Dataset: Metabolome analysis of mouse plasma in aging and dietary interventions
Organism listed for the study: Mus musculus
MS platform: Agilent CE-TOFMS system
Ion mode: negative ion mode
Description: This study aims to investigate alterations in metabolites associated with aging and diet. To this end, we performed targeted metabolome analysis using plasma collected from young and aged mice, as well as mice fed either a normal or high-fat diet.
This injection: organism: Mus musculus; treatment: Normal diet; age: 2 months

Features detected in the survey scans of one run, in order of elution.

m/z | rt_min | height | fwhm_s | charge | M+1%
121.143 | 15.77 | 2.6e3 | 5 | - | -
122.098 | 15.77 | 1.4e3 | 9 | - | -
89.024 | 15.78 | 2.0e3 | 13 | - | -
118.933 | 15.78 | 1.7e3 | 9 | - | -
682.022 | 15.79 | 1.5e3 | 37 | - | -
91.035 | 15.80 | 1.5e3 | 9 | - | -
60.745 | 15.81 | 3.2e3 | 4 | - | -
118.274 | 15.81 | 1.9e3 | 7 | - | -
120.510 | 15.83 | 3.8e3 | 6 | - | -
118.324 | 15.83 | 1.8e3 | 7 | - | -
60.369 | 15.84 | 4.8e3 | 7 | - | -
119.975 | 15.85 | 6.3e3 | 8 | - | -
117.055 | 15.85 | 2.0e3 | 20 | - | -
118.724 | 15.85 | 1.7e3 | 5 | - | -
60.292 | 15.86 | 5.3e3 | 7 | - | -
120.894 | 15.86 | 2.6e3 | 4 | - | -
65.999 | 15.86 | 1.5e3 | 35 | - | -
120.172 | 15.88 | 7.2e3 | 9 | - | -
60.831 | 15.88 | 2.8e3 | 10 | - | -
120.765 | 15.88 | 2.8e3 | 3 | - | -
121.214 | 15.88 | 2.1e3 | 7 | - | -
124.035 | 15.88 | 2.1e3 | 9 | - | -
92.643 | 15.89 | 1.5e3 | 5 | - | -
62.158 | 15.89 | 1.3e3 | 11 | - | -
60.184 | 15.90 | 6.8e3 | 12 | - | -
118.654 | 15.90 | 1.6e3 | 5 | - | -
59.895 | 15.91 | 8.0e3 | 5 | - | -
94.991 | 15.91 | 2.0e3 | 42 | - | -
344.977 | 15.91 | 1.4e3 | 15 | - | -
60.410 | 15.93 | 4.5e3 | 6 | - | -
106.025 | 15.93 | 1.9e3 | 15 | - | -
58.775 | 15.94 | 4.4e3 | 5 | - | -
92.313 | 15.94 | 3.2e3 | 9 | - | -
61.354 | 15.94 | 2.1e3 | 12 | - | -
62.084 | 15.94 | 1.4e3 | 6 | - | -
60.890 | 15.95 | 2.5e3 | 7 | - | -
119.924 | 15.96 | 6.8e3 | 8 | - | -
120.868 | 15.97 | 2.5e3 | 8 | - | -
118.685 | 15.97 | 1.7e3 | 7 | - | -
60.129 | 15.98 | 8.7e3 | 4 | - | -
60.166 | 15.98 | 6.8e3 | 23 | - | -
58.576 | 15.98 | 3.4e3 | 3 | - | -
118.191 | 15.98 | 2.0e3 | 7 | - | -
61.500 | 15.99 | 1.7e3 | 5 | - | -
60.238 | 16.00 | 6.2e3 | 6 | - | -
89.028 | 16.00 | 1.7e3 | 7 | - | -
92.637 | 16.00 | 1.4e3 | 5 | - | -
58.883 | 16.02 | 4.1e3 | 4 | - | -
61.272 | 16.02 | 2.1e3 | 9 | - | -
123.993 | 16.02 | 1.8e3 | 17 | - | -
150.048 | 16.02 | 1.7e3 | 15 | - | -
61.682 | 16.02 | 1.5e3 | 6 | - | -
60.148 | 16.03 | 7.2e3 | 4 | - | -
60.383 | 16.03 | 4.5e3 | 5 | - | -
60.681 | 16.03 | 3.3e3 | 4 | - | -
121.271 | 16.03 | 2.0e3 | 5 | - | -
106.021 | 16.03 | 1.9e3 | 3 | - | -
119.898 | 16.04 | 7.5e3 | 9 | - | -
124.035 | 16.05 | 1.8e3 | 7 | - | -
120.446 | 16.06 | 4.0e3 | 12 | - | -
58.536 | 16.06 | 2.6e3 | 5 | - | -
60.202 | 16.07 | 6.1e3 | 6 | - | -
121.611 | 16.07 | 1.6e3 | 5 | - | -
118.767 | 16.07 | 1.5e3 | 7 | - | -
61.294 | 16.08 | 2.2e3 | 5 | - | -
123.989 | 16.08 | 1.8e3 | 5 | - | -
61.107 | 16.09 | 2.9e3 | 8 | - | -
194.984 | 16.09 | 2.8e3 | 5 | - | -
61.326 | 16.09 | 2.1e3 | 5 | - | -
120.593 | 16.10 | 3.4e3 | 7 | - | -
61.883 | 16.10 | 1.4e3 | 5 | - | -
144.991 | 16.12 | 2.1e3 | 5 | - | -
118.337 | 16.12 | 2.0e3 | 3 | - | -
58.933 | 16.13 | 4.7e3 | 7 | - | -
60.826 | 16.14 | 2.7e3 | 5 | - | -
62.032 | 16.14 | 2.5e3 | 5 | - | -
92.318 | 16.15 | 3.2e3 | 4 | - | -
194.989 | 16.15 | 2.8e3 | 15 | - | -
120.536 | 16.16 | 3.5e3 | 4 | - | -
61.550 | 16.16 | 1.7e3 | 5 | - | -
163.027 | 16.17 | 1.7e3 | 12 | - | -
137.042 | 16.18 | 2.1e3 | 13 | - | -
106.022 | 16.18 | 2.0e3 | 19 | - | -
118.546 | 16.18 | 1.8e3 | 3 | - | -
89.024 | 16.20 | 1.7e3 | 11 | - | -
92.560 | 16.22 | 1.9e3 | 4 | - | -
150.048 | 16.22 | 1.6e3 | 11 | - | -
179.015 | 16.23 | 2.8e3 | 11 | - | -
144.995 | 16.23 | 2.3e3 | 30 | - | -
152.059 | 16.23 | 1.7e3 | 166 | - | -
167.019 | 16.24 | 3.1e3 | 13 | - | -
58.829 | 16.26 | 3.9e3 | 5 | - | -
120.740 | 16.27 | 3.0e3 | 4 | - | -
72.995 | 16.27 | 1.4e3 | 27 | - | -
120.965 | 16.28 | 2.4e3 | 5 | - | -
61.171 | 16.28 | 2.3e3 | 11 | - | -
92.469 | 16.28 | 2.3e3 | 3 | - | -
124.035 | 16.28 | 1.9e3 | 7 | - | -
121.419 | 16.28 | 1.8e3 | 7 | - | -
60.288 | 16.29 | 5.3e3 | 7 | - | -
121.631 | 16.30 | 1.6e3 | 6 | - | -
344.977 | 16.30 | 1.5e3 | 22 | - | -
77.022 | 16.30 | 1.4e3 | 7 | - | -
61.682 | 16.32 | 1.6e3 | 13 | - | -
120.172 | 16.33 | 7.1e3 | 5 | - | -
118.211 | 16.34 | 2.0e3 | 6 | - | -
121.675 | 16.34 | 1.5e3 | 4 | - | -
58.753 | 16.35 | 4.0e3 | 5 | - | -
62.094 | 16.35 | 1.4e3 | 7 | - | -
60.166 | 16.36 | 6.8e3 | 7 | - | -
58.865 | 16.36 | 4.1e3 | 5 | - | -
61.089 | 16.36 | 3.0e3 | 5 | - | -
121.303 | 16.36 | 1.9e3 | 4 | - | -
118.590 | 16.36 | 1.7e3 | 7 | - | -
60.618 | 16.37 | 3.3e3 | 3 | - | -
60.826 | 16.37 | 2.6e3 | 4 | - | -
118.958 | 16.37 | 1.7e3 | 9 | - | -
123.989 | 16.38 | 1.7e3 | 3 | - | -
194.983 | 16.39 | 2.7e3 | 10 | - | -
60.790 | 16.40 | 2.8e3 | 7 | - | -
61.472 | 16.40 | 1.8e3 | 4 | - | -
61.235 | 16.43 | 2.4e3 | 7 | - | -
89.024 | 16.43 | 1.7e3 | 15 | - | -
121.560 | 16.44 | 1.7e3 | 6 | - | -
682.025 | 16.45 | 1.6e3 | 49 | - | -
119.771 | 16.46 | 9.0e3 | 5 | - | -
92.531 | 16.46 | 1.9e3 | 4 | - | -
60.559 | 16.47 | 3.6e3 | 7 | - | -
92.291 | 16.47 | 3.4e3 | 9 | - | -
72.997 | 16.47 | 1.3e3 | 11 | - | -
60.722 | 16.48 | 3.1e3 | 4 | - | -
120.868 | 16.48 | 2.6e3 | 5 | - | -
120.971 | 16.49 | 2.2e3 | 3 | - | -
61.436 | 16.49 | 1.8e3 | 8 | - | -
150.048 | 16.49 | 1.5e3 | 9 | - | -
77.024 | 16.49 | 1.3e3 | 5 | - | -
60.423 | 16.50 | 4.2e3 | 5 | - | -
120.996 | 16.50 | 2.3e3 | 5 | - | -
123.989 | 16.50 | 1.7e3 | 6 | - | -
92.598 | 16.53 | 1.6e3 | 6 | - | -
61.336 | 16.54 | 1.9e3 | 7 | - | -
120.242 | 16.55 | 5.6e3 | 7 | - | -
146.044 | 16.55 | 5.1e3 | 13 | - | -
120.574 | 16.55 | 3.5e3 | 9 | - | -
144.991 | 16.55 | 2.3e3 | 9 | - | -
92.514 | 16.55 | 1.9e3 | 4 | - | -
123.994 | 16.55 | 1.5e3 | 6 | - | -
194.984 | 16.59 | 2.7e3 | 7 | - | -
61.135 | 16.59 | 2.5e3 | 5 | - | -
118.236 | 16.59 | 2.0e3 | 7 | - | -
120.626 | 16.61 | 3.5e3 | 6 | - | -
61.308 | 16.61 | 2.0e3 | 9 | - | -
73.030 | 16.62 | 1.4e3 | 198 | - | -
62.071 | 16.62 | 1.3e3 | 7 | - | -
121.175 | 16.63 | 2.3e3 | 4 | - | -
60.165 | 16.64 | 7.0e3 | 4 | - | -
58.776 | 16.64 | 4.2e3 | 5 | - | -
61.541 | 16.64 | 1.6e3 | 6 | - | -
61.600 | 16.64 | 1.5e3 | 5 | - | -
682.030 | 16.65 | 1.6e3 | 6 | - | -
61.911 | 16.65 | 1.3e3 | 7 | - | -
60.659 | 16.66 | 3.2e3 | 7 | - | -
61.094 | 16.66 | 3.1e3 | 7 | - | -
120.657 | 16.67 | 3.1e3 | 7 | - | -
121.624 | 16.67 | 1.5e3 | 5 | - | -
60.401 | 16.68 | 4.3e3 | 5 | - | -
61.090 | 16.68 | 3.1e3 | 11 | - | -
61.445 | 16.68 | 1.9e3 | 12 | - | -
91.037 | 16.68 | 1.8e3 | 10 | - | -
61.856 | 16.68 | 1.4e3 | 6 | - | -
118.634 | 16.69 | 1.7e3 | 9 | - | -
58.767 | 16.72 | 4.1e3 | 6 | - | -
121.387 | 16.72 | 1.9e3 | 5 | - | -
121.541 | 16.72 | 1.7e3 | 5 | - | -
65.998 | 16.72 | 1.5e3 | 4 | - | -
62.035 | 16.73 | 2.4e3 | 4 | - | -
120.958 | 16.73 | 2.4e3 | 5 | - | -
120.644 | 16.74 | 3.3e3 | 7 | - | -
60.940 | 16.74 | 2.5e3 | 6 | - | -
120.907 | 16.74 | 2.4e3 | 5 | - | -
118.932 | 16.74 | 1.7e3 | 5 | - | -
59.959 | 16.75 | 7.2e3 | 9 | - | -
344.977 | 16.75 | 1.4e3 | 30 | - | -
60.166 | 16.76 | 6.7e3 | 3 | - | -
61.454 | 16.76 | 1.8e3 | 6 | - | -
118.400 | 16.76 | 1.8e3 | 9 | - | -
118.109 | 16.76 | 1.8e3 | 5 | - | -
62.089 | 16.76 | 1.4e3 | 7 | - | -
59.846 | 16.77 | 8.9e3 | 3 | - | -
60.184 | 16.77 | 6.4e3 | 9 | - | -
92.559 | 16.77 | 1.7e3 | 9 | - | -
61.559 | 16.77 | 1.7e3 | 5 | - | -
118.856 | 16.77 | 1.5e3 | 5 | - | -
121.304 | 16.78 | 2.0e3 | 4 | - | -
121.598 | 16.78 | 1.5e3 | 4 | - | -
120.210 | 16.79 | 6.8e3 | 4 | - | -
92.246 | 16.79 | 4.0e3 | 5 | - | -
58.784 | 16.79 | 4.0e3 | 9 | - | -
119.846 | 16.81 | 8.1e3 | 7 | - | -
144.995 | 16.81 | 2.1e3 | 17 | - | -
120.606 | 16.82 | 3.3e3 | 7 | - | -
118.793 | 16.83 | 1.7e3 | 5 | - | -
120.172 | 16.84 | 7.2e3 | 8 | - | -
195.052 | 16.84 | 2.9e3 | 13 | - | -
194.988 | 16.84 | 2.8e3 | 16 | - | -
256.049 | 16.84 | 2.1e3 | 13 | - | -
122.975 | 16.85 | 2.5e3 | 5 | - | -
60.184 | 16.86 | 6.5e3 | 6 | - | -
58.625 | 16.86 | 3.8e3 | 5 | - | -
120.772 | 16.86 | 2.9e3 | 5 | - | -
196.046 | 16.86 | 2.1e3 | 13 | - | -
150.048 | 16.86 | 1.7e3 | 24 | - | -
60.564 | 16.87 | 3.6e3 | 7 | - | -
389.105 | 16.87 | 2.1e3 | 12 | - | -
61.290 | 16.87 | 2.0e3 | 9 | - | -
121.567 | 16.88 | 1.7e3 | 4 | - | -
118.958 | 16.89 | 1.7e3 | 7 | - | -
122.979 | 16.91 | 2.5e3 | 5 | - | -
59.913 | 16.92 | 8.1e3 | 8 | - | -
121.278 | 16.93 | 2.1e3 | 3 | - | -
94.016 | 16.94 | 4.6e3 | 199 | - | -
120.958 | 16.95 | 2.4e3 | 7 | - | -
124.035 | 16.95 | 2.0e3 | 6 | - | -
89.026 | 16.95 | 1.8e3 | 17 | - | -
194.984 | 16.96 | 2.8e3 | 17 | - | -
92.543 | 16.96 | 1.9e3 | 6 | - | -
92.414 | 16.97 | 2.5e3 | 5 | - | -
61.797 | 16.97 | 1.4e3 | 6 | - | -
61.824 | 16.97 | 1.4e3 | 5 | - | -
60.736 | 16.98 | 3.0e3 | 7 | - | -
121.932 | 16.98 | 1.3e3 | 5 | - | -
144.991 | 16.99 | 2.3e3 | 3 | - | -
61.208 | 16.99 | 2.2e3 | 9 | - | -
118.010 | 16.99 | 1.7e3 | 5 | - | -
61.865 | 16.99 | 1.4e3 | 10 | - | -
92.251 | 17.02 | 4.0e3 | 6 | - | -
121.316 | 17.02 | 2.0e3 | 4 | - | -
92.593 | 17.02 | 1.6e3 | 6 | - | -
62.066 | 17.02 | 1.3e3 | 11 | - | -
58.727 | 17.03 | 4.0e3 | 5 | - | -
120.856 | 17.03 | 2.5e3 | 9 | - | -
294.982 | 17.03 | 2.1e3 | 70 | - | -
61.400 | 17.03 | 1.8e3 | 5 | - | -
344.977 | 17.03 | 1.4e3 | 17 | - | -
61.090 | 17.04 | 2.9e3 | 5 | - | -
60.926 | 17.04 | 2.5e3 | 5 | - | -
106.021 | 17.04 | 1.8e3 | 17 | - | -
61.746 | 17.05 | 1.4e3 | 7 | - | -
60.184 | 17.06 | 6.4e3 | 5 | - | -
94.991 | 17.06 | 1.9e3 | 33 | - | -
232.070 | 17.07 | 9.3e3 | 17 | - | -
59.895 | 17.07 | 8.2e3 | 5 | - | -
58.642 | 17.07 | 3.7e3 | 7 | - | -
60.618 | 17.07 | 3.3e3 | 5 | - | -
150.043 | 17.07 | 1.5e3 | 13 | - | -
247.064 | 17.07 | 1.3e3 | 17 | - | -
120.173 | 17.10 | 6.8e3 | 7 | - | -
58.585 | 17.10 | 3.2e3 | 5 | - | -
144.996 | 17.11 | 2.4e3 | 6 | - | -
61.440 | 17.11 | 1.9e3 | 4 | - | -
118.091 | 17.12 | 2.0e3 | 4 | - | -
121.535 | 17.12 | 1.8e3 | 9 | - | -
60.184 | 17.14 | 6.6e3 | 12 | - | -
144.991 | 17.14 | 2.4e3 | 6 | - | -
61.190 | 17.14 | 2.2e3 | 6 | - | -
66.000 | 17.14 | 1.4e3 | 37 | - | -
233.064 | 17.15 | 4.5e3 | 10 | - | -
60.944 | 17.16 | 2.3e3 | 7 | - | -
666.025 | 17.16 | 1.7e3 | 341 | - | -
61.696 | 17.17 | 1.4e3 | 5 | - | -
94.991 | 17.20 | 2.0e3 | 50 | - | -
60.863 | 17.21 | 2.5e3 | 6 | - | -
61.719 | 17.21 | 1.5e3 | 7 | - | -
233.069 | 17.22 | 3.9e3 | 6 | - | -
60.500 | 17.22 | 3.9e3 | 9 | - | -
60.917 | 17.22 | 2.4e3 | 5 | - | -
58.581 | 17.23 | 3.2e3 | 5 | - | -
120.395 | 17.24 | 4.2e3 | 5 | - | -
118.578 | 17.24 | 1.8e3 | 5 | - | -
77.022 | 17.24 | 1.6e3 | 14 | - | -
89.024 | 17.24 | 1.6e3 | 8 | - | -
60.473 | 17.25 | 3.9e3 | 5 | - | -
60.799 | 17.25 | 2.8e3 | 6 | - | -
118.445 | 17.25 | 1.8e3 | 5 | - | -
61.527 | 17.25 | 1.7e3 | 6 | - | -
121.483 | 17.26 | 1.7e3 | 6 | - | -
682.024 | 17.26 | 1.6e3 | 27 | - | -
121.329 | 17.27 | 2.2e3 | 11 | - | -
119.771 | 17.28 | 9.2e3 | 6 | - | -
60.437 | 17.28 | 4.2e3 | 8 | - | -
60.636 | 17.28 | 3.4e3 | 5 | - | -
121.176 | 17.30 | 2.4e3 | 7 | - | -
62.057 | 17.30 | 1.4e3 | 7 | - | -
120.242 | 17.31 | 5.5e3 | 4 | - | -
60.410 | 17.31 | 4.5e3 | 5 | - | -
58.882 | 17.31 | 4.1e3 | 6 | - | -
123.991 | 17.31 | 1.8e3 | 27 | - | -
61.491 | 17.32 | 1.7e3 | 6 | - | -
61.627 | 17.32 | 1.5e3 | 9 | - | -
61.828 | 17.32 | 1.3e3 | 5 | - | -
120.568 | 17.33 | 3.5e3 | 5 | - | -
106.025 | 17.33 | 1.8e3 | 15 | - | -
62.027 | 17.34 | 2.4e3 | 15 | - | -
92.161 | 17.35 | 9.1e3 | 4 | - | -
118.971 | 17.35 | 1.7e3 | 13 | - | -
120.728 | 17.36 | 2.8e3 | 5 | - | -
92.587 | 17.36 | 1.5e3 | 5 | - | -
59.918 | 17.37 | 7.6e3 | 5 | - | -
92.291 | 17.37 | 3.4e3 | 9 | - | -
60.849 | 17.37 | 2.6e3 | 8 | - | -
682.020 | 17.37 | 1.4e3 | 5 | - | -
118.616 | 17.40 | 1.8e3 | 5 | - | -
61.468 | 17.40 | 1.8e3 | 3 | - | -
60.319 | 17.41 | 5.1e3 | 7 | - | -
60.958 | 17.42 | 2.3e3 | 9 | - | -
60.207 | 17.43 | 6.0e3 | 7 | - | -
61.208 | 17.43 | 2.1e3 | 4 | - | -
120.173 | 17.44 | 7.3e3 | 14 | - | -
60.482 | 17.44 | 4.0e3 | 4 | - | -
120.881 | 17.44 | 2.5e3 | 5 | - | -
144.996 | 17.44 | 2.4e3 | 28 | - | -
61.098 | 17.45 | 3.1e3 | 6 | - | -
118.717 | 17.48 | 1.7e3 | 6 | - | -
118.767 | 17.48 | 1.6e3 | 6 | - | -
59.886 | 17.50 | 8.5e3 | 9 | - | -
124.035 | 17.51 | 1.8e3 | 11 | - | -
61.094 | 17.52 | 3.1e3 | 8 | - | -
61.824 | 17.52 | 1.4e3 | 8 | - | -
60.166 | 17.53 | 6.7e3 | 19 | - | -
58.971 | 17.53 | 4.5e3 | 4 | - | -
60.523 | 17.53 | 3.9e3 | 5 | - | -
194.989 | 17.53 | 2.8e3 | 3 | - | -
106.021 | 17.53 | 1.6e3 | 7 | - | -
60.256 | 17.54 | 5.9e3 | 7 | - | -
120.626 | 17.55 | 3.2e3 | 9 | - | -
60.396 | 17.56 | 4.5e3 | 7 | - | -
77.022 | 17.56 | 1.4e3 | 5 | - | -
120.696 | 17.57 | 2.9e3 | 3 | - | -
62.031 | 17.57 | 2.3e3 | 6 | - | -
106.025 | 17.57 | 1.7e3 | 15 | - | -
92.162 | 17.58 | 5.6e3 | 7 | - | -
58.967 | 17.58 | 4.3e3 | 7 | - | -
120.561 | 17.58 | 3.6e3 | 6 | - | -
89.028 | 17.58 | 1.7e3 | 17 | - | -
91.036 | 17.60 | 1.4e3 | 11 | - | -
89.024 | 17.61 | 1.4e3 | 4 | - | -
121.714 | 17.62 | 1.4e3 | 5 | - | -
61.199 | 17.63 | 2.3e3 | 3 | - | -
60.745 | 17.64 | 3.0e3 | 9 | - | -
118.793 | 17.65 | 1.8e3 | 9 | - | -
61.281 | 17.66 | 2.1e3 | 7 | - | -
124.035 | 17.66 | 1.8e3 | 8 | - | -
150.048 | 17.66 | 1.4e3 | 4 | - | -
92.660 | 17.67 | 1.5e3 | 7 | - | -
65.999 | 17.67 | 1.3e3 | 10 | - | -
60.184 | 17.69 | 6.4e3 | 4 | - | -
120.242 | 17.69 | 5.7e3 | 12 | - | -
92.190 | 17.69 | 4.7e3 | 18 | - | -
682.027 | 17.69 | 1.5e3 | 20 | - | -
122.041 | 17.70 | 2.8e3 | 5 | - | -
121.425 | 17.70 | 1.8e3 | 5 | - | -
72.997 | 17.70 | 1.4e3 | 12 | - | -
60.116 | 17.71 | 8.9e3 | 4 | - | -
134.043 | 17.71 | 2.8e3 | 424 | - | -
121.470 | 17.72 | 1.8e3 | 5 | - | -
61.746 | 17.72 | 1.6e3 | 11 | - | -
194.984 | 17.73 | 2.8e3 | 19 | - | -
92.391 | 17.73 | 2.7e3 | 9 | - | -
92.447 | 17.73 | 2.4e3 | 5 | - | -
123.993 | 17.73 | 1.8e3 | 12 | - | -
77.022 | 17.74 | 1.9e3 | 7 | - | -
121.457 | 17.74 | 1.8e3 | 9 | - | -
60.148 | 17.76 | 6.9e3 | 5 | - | -
120.689 | 17.76 | 3.1e3 | 5 | - | -
118.160 | 17.77 | 1.9e3 | 5 | - | -
61.426 | 17.77 | 1.8e3 | 9 | - | -
92.358 | 17.79 | 2.8e3 | 4 | - | -
121.861 | 17.79 | 1.4e3 | 4 | - | -
194.988 | 17.80 | 2.4e3 | 11 | - | -
61.523 | 17.81 | 1.6e3 | 7 | - | -
58.865 | 17.82 | 4.0e3 | 4 | - | -
58.847 | 17.83 | 4.1e3 | 5 | - | -
144.995 | 17.83 | 2.2e3 | 11 | - | -
61.801 | 17.83 | 1.4e3 | 13 | - | -
124.040 | 17.85 | 1.9e3 | 13 | - | -
120.210 | 17.86 | 6.0e3 | 9 | - | -
120.383 | 17.86 | 4.6e3 | 7 | - | -
121.310 | 17.86 | 2.0e3 | 5 | - | -
61.482 | 17.86 | 1.7e3 | 9 | - | -
119.975 | 17.87 | 6.1e3 | 7 | - | -
120.497 | 17.89 | 3.7e3 | 4 | - | -
60.636 | 17.89 | 3.5e3 | 9 | - | -
144.991 | 17.89 | 2.5e3 | 11 | - | -
58.664 | 17.90 | 3.8e3 | 5 | - | -
118.172 | 17.90 | 1.8e3 | 9 | - | -
60.691 | 17.91 | 3.1e3 | 5 | - | -
92.414 | 17.91 | 2.5e3 | 8 | - | -
119.771 | 17.92 | 9.0e3 | 7 | - | -
120.645 | 17.93 | 3.2e3 | 5 | - | -
120.958 | 17.94 | 2.4e3 | 5 | - | -
